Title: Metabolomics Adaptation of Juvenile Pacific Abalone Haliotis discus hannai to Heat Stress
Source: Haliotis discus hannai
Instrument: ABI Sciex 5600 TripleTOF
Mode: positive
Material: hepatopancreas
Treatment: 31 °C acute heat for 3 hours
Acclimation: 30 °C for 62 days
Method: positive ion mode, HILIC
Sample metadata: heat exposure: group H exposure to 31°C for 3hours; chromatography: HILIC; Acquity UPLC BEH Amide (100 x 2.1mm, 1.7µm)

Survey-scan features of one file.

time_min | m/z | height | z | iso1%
6.32 | 288.100 | 1.0e4 | - | -
6.32 | 860.445 | 7.7e3 | 1 | 33
6.32 | 512.244 | 7.6e3 | 1 | 34
6.32 | 333.058 | 5.8e3 | - | -
6.32 | 317.081 | 5.2e3 | - | -
6.32 | 313.025 | 4.8e3 | - | -
6.32 | 378.132 | 4.2e3 | - | -
6.32 | 348.121 | 2.8e3 | - | -
6.32 | 692.296 | 2.6e3 | - | -
6.33 | 658.322 | 2.5e4 | 2 | 63
6.33 | 660.798 | 2.4e4 | 2 | 62
6.33 | 786.163 | 2.1e4 | 1 | 30
6.33 | 723.336 | 1.4e4 | 2 | 69
6.33 | 734.324 | 1.3e4 | 2 | 71
6.33 | 462.109 | 5.9e3 | - | -
6.33 | 444.099 | 5.1e3 | - | -
6.33 | 668.783 | 5.0e3 | - | -
6.33 | 158.080 | 4.9e3 | - | -
6.33 | 731.850 | 4.1e3 | 2 | 87
6.33 | 808.146 | 2.9e3 | - | -
6.33 | 742.311 | 2.9e3 | - | -
6.34 | 290.133 | 2.1e4 | 1 | 15
6.34 | 343.035 | 1.3e4 | - | -
6.34 | 679.776 | 1.3e4 | 2 | 70
6.34 | 666.834 | 8.0e3 | 2 | 68
6.34 | 356.086 | 7.6e3 | 1 | 20
6.34 | 1059.483 | 5.0e3 | 1 | 66
6.34 | 314.115 | 3.1e3 | - | -
6.34 | 388.251 | 2.9e3 | - | -
6.34 | 394.123 | 2.7e3 | - | -
6.34 | 338.071 | 2.5e3 | - | -
6.36 | 530.244 | 2.1e4 | 2 | 56
6.36 | 157.059 | 1.0e4 | - | -
6.36 | 1097.437 | 8.5e3 | 1 | 51
6.36 | 552.229 | 5.6e3 | 2 | 49
6.36 | 541.234 | 5.4e3 | 2 | 53
6.36 | 538.757 | 5.1e3 | - | -
6.36 | 629.274 | 4.6e3 | - | -
6.36 | 688.298 | 4.2e3 | 1 | 41
6.36 | 1096.424 | 3.2e3 | - | -
6.36 | 1120.424 | 3.1e3 | 1 | 58
6.36 | 232.116 | 2.8e3 | - | -
6.36 | 333.213 | 2.6e3 | - | -
6.36 | 161.091 | 2.5e3 | - | -
6.37 | 134.079 | 1.6e4 | - | -
6.37 | 116.070 | 1.2e4 | - | -
6.37 | 218.124 | 6.3e3 | - | -
6.37 | 375.198 | 4.4e3 | - | -
6.37 | 367.196 | 3.2e3 | - | -
6.38 | 420.146 | 8.1e3 | 1 | 19
6.38 | 567.248 | 7.3e3 | 1 | 24
6.38 | 190.142 | 5.3e3 | - | -
6.38 | 273.143 | 2.6e3 | - | -
6.39 | 1045.469 | 2.1e4 | 1 | 48
6.39 | 243.025 | 1.9e4 | - | -
6.39 | 1062.492 | 1.2e4 | 1 | 51
6.39 | 343.161 | 8.9e3 | - | -
6.39 | 542.214 | 5.3e3 | 2 | 48
6.39 | 716.390 | 2.7e3 | - | -
6.41 | 1083.422 | 1.8e4 | 1 | 52
6.41 | 545.219 | 1.7e4 | 2 | 65
6.41 | 134.044 | 1.7e4 | - | -
6.41 | 553.206 | 6.2e3 | 2 | 51
6.41 | 246.132 | 5.7e3 | - | -
6.41 | 88.038 | 4.9e3 | - | -
6.42 | 433.143 | 1.0e4 | - | -
6.42 | 607.243 | 5.8e3 | - | -
6.42 | 204.122 | 5.4e3 | - | -
6.42 | 589.232 | 4.4e3 | - | -
6.42 | 783.347 | 3.9e3 | - | -
6.42 | 348.174 | 3.5e3 | - | -
6.42 | 132.100 | 3.1e3 | - | -
6.42 | 125.089 | 2.5e3 | - | -
6.43 | 805.330 | 3.9e3 | 1 | 47
6.45 | 359.137 | 8.7e3 | - | -
6.45 | 492.210 | 3.1e3 | - | -
6.45 | 617.263 | 3.0e3 | 1 | 45
6.45 | 1164.501 | 2.7e3 | 1 | 56
6.46 | 436.190 | 1.9e4 | 1 | 19
6.46 | 334.159 | 1.8e4 | 1 | 20
6.46 | 493.249 | 9.5e3 | 1 | 22
6.46 | 316.150 | 9.2e3 | 1 | 21
6.46 | 406.130 | 3.9e3 | - | -
6.46 | 492.205 | 3.7e3 | - | -
6.47 | 889.363 | 7.9e3 | 1 | 48
6.47 | 482.194 | 6.6e3 | - | -
6.47 | 302.133 | 4.8e3 | - | -
6.47 | 666.318 | 4.6e3 | - | -
6.47 | 624.271 | 4.0e3 | 1 | 34
6.47 | 230.137 | 2.5e3 | - | -
6.49 | 450.125 | 7.2e3 | 1 | 18
6.49 | 867.381 | 5.0e3 | - | -
6.49 | 361.246 | 3.7e3 | - | -
6.50 | 260.168 | 2.7e4 | 1 | 14
6.50 | 779.388 | 2.4e4 | 2 | 70
6.50 | 398.200 | 2.3e4 | 1 | 20
6.50 | 781.866 | 1.6e4 | 2 | 83
6.50 | 391.192 | 1.0e4 | - | -
6.50 | 144.064 | 8.1e3 | - | -
6.50 | 219.097 | 7.5e3 | - | -
6.50 | 479.228 | 5.7e3 | - | -
6.50 | 781.341 | 4.5e3 | - | -
6.50 | 795.881 | 4.4e3 | 2 | 87
6.50 | 795.336 | 4.2e3 | - | -
6.50 | 345.125 | 4.1e3 | 1 | 27
6.50 | 674.284 | 4.1e3 | 1 | 41
6.50 | 384.114 | 4.0e3 | - | -
6.50 | 457.109 | 4.0e3 | - | -
6.50 | 256.093 | 3.2e3 | - | -
6.50 | 800.319 | 2.7e3 | 2 | 83
6.50 | 116.069 | 2.6e3 | - | -
6.50 | 292.137 | 2.5e3 | - | -
6.51 | 218.101 | 3.4e3 | - | -
6.51 | 386.078 | 3.0e3 | - | -
6.51 | 527.626 | 2.8e3 | - | -
6.51 | 297.216 | 2.6e3 | - | -
6.51 | 234.095 | 2.5e3 | - | -
6.53 | 664.782 | 2.5e4 | 2 | 60
6.53 | 274.084 | 2.0e4 | - | -
6.53 | 651.314 | 1.5e4 | 2 | 64
6.53 | 653.791 | 1.4e4 | 2 | 68
6.53 | 262.073 | 7.9e3 | - | -
6.53 | 672.768 | 7.1e3 | 2 | 69
6.53 | 659.825 | 5.2e3 | 2 | 74
6.53 | 252.107 | 5.1e3 | - | -
6.53 | 802.342 | 4.3e3 | - | -
6.53 | 662.303 | 4.1e3 | 2 | 58
6.53 | 367.119 | 3.9e3 | - | -
6.53 | 351.190 | 3.5e3 | - | -
6.53 | 593.193 | 2.8e3 | - | -
6.53 | 288.100 | 2.6e3 | - | -
6.54 | 466.199 | 1.3e4 | 1 | 24
6.54 | 582.197 | 1.2e4 | 1 | 31
6.54 | 700.864 | 6.6e3 | 2 | 72
6.54 | 156.075 | 5.7e3 | - | -
6.54 | 488.183 | 2.9e3 | - | -
6.55 | 534.200 | 3.9e3 | - | -
6.55 | 377.067 | 3.4e3 | - | -
6.55 | 341.169 | 3.3e3 | - | -
6.55 | 372.112 | 3.2e3 | - | -
6.56 | 270.099 | 1.1e4 | - | -
6.56 | 365.104 | 8.1e3 | 1 | 15
6.56 | 873.331 | 6.8e3 | 1 | 42
6.56 | 291.128 | 6.3e3 | - | -
6.56 | 409.162 | 3.1e3 | - | -
6.56 | 629.809 | 3.0e3 | 2 | 76
6.56 | 292.081 | 2.6e3 | - | -
6.56 | 410.159 | 2.5e3 | - | -
6.58 | 224.112 | 2.7e4 | - | -
6.58 | 246.154 | 2.4e4 | - | -
6.58 | 360.148 | 7.1e3 | - | -
6.58 | 218.137 | 6.0e3 | - | -
6.58 | 668.766 | 3.5e3 | - | -
6.58 | 332.125 | 2.6e3 | - | -
6.59 | 665.761 | 2.5e4 | 2 | 70
6.59 | 655.294 | 1.6e4 | 2 | 65
6.59 | 219.096 | 1.2e4 | - | -
6.59 | 654.770 | 1.0e4 | - | -
6.59 | 761.294 | 8.7e3 | 1 | 37
6.59 | 669.310 | 7.7e3 | 2 | 61
6.59 | 483.241 | 7.1e3 | - | -
6.59 | 237.156 | 6.0e3 | - | -
6.59 | 667.336 | 3.9e3 | 2 | 45
6.59 | 714.239 | 3.7e3 | - | -
6.59 | 380.201 | 3.6e3 | - | -
6.59 | 370.096 | 3.4e3 | - | -
6.59 | 455.222 | 3.3e3 | - | -
6.59 | 768.299 | 2.5e3 | - | -
6.60 | 738.313 | 6.7e3 | - | -
6.60 | 703.334 | 5.8e3 | 1 | 34
6.60 | 207.075 | 3.3e3 | - | -
6.60 | 627.273 | 2.6e3 | 1 | 49
6.60 | 308.090 | 2.6e3 | - | -
6.62 | 345.042 | 2.1e4 | - | -
6.62 | 334.105 | 7.5e3 | 1 | 20
6.62 | 247.128 | 7.1e3 | - | -
6.62 | 482.196 | 6.0e3 | - | -
6.62 | 319.149 | 3.6e3 | 1 | 29
6.62 | 458.057 | 2.8e3 | - | -
6.63 | 361.182 | 1.1e4 | - | -
6.63 | 384.185 | 1.0e4 | - | -
6.63 | 222.096 | 4.8e3 | - | -
6.63 | 654.889 | 4.7e3 | - | -
6.63 | 387.259 | 2.9e3 | - | -
6.64 | 408.195 | 1.5e4 | 1 | 23
6.64 | 537.236 | 7.3e3 | - | -
6.64 | 350.179 | 3.3e3 | - | -
6.64 | 356.153 | 2.7e3 | - | -
6.65 | 525.188 | 4.3e3 | - | -
6.65 | 768.311 | 3.0e3 | 1 | 36
6.65 | 130.096 | 2.8e3 | - | -
6.67 | 535.209 | 1.8e4 | - | -
6.67 | 513.228 | 1.0e4 | 1 | 29
6.67 | 233.112 | 5.1e3 | - | -
6.67 | 98.070 | 3.9e3 | - | -
6.67 | 376.169 | 3.1e3 | - | -
6.67 | 273.179 | 2.8e3 | - | -
6.67 | 551.182 | 2.7e3 | - | -
6.68 | 694.310 | 1.2e4 | 1 | 29
6.68 | 835.354 | 1.2e4 | 1 | 39
